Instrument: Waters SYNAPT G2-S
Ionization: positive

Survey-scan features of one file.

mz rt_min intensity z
833.244 23.71 4.1e2 -
610.184 23.85 4.9e2 -
832.236 23.90 6.3e2 -
834.237 23.90 3.9e2 -
751.231 23.98 6.3e2 -
354.284 24.00 4.1e2 -
414.952 24.05 4.6e2 -
833.241 24.07 5.6e2 -
832.244 24.10 4.5e2 -
684.192 24.25 7.0e2 -
685.208 24.25 4.5e2 -
487.504 24.27 4.3e2 1
758.219 24.28 1.0e3 -
124.087 24.32 5.9e2 -
262.981 24.32 5.7e2 -
102.968 24.33 4.5e2 -
550.623 24.67 4.7e2 -
610.180 24.69 4.8e2 -
751.233 24.69 3.9e2 -
710.203 24.80 7.4e2 -
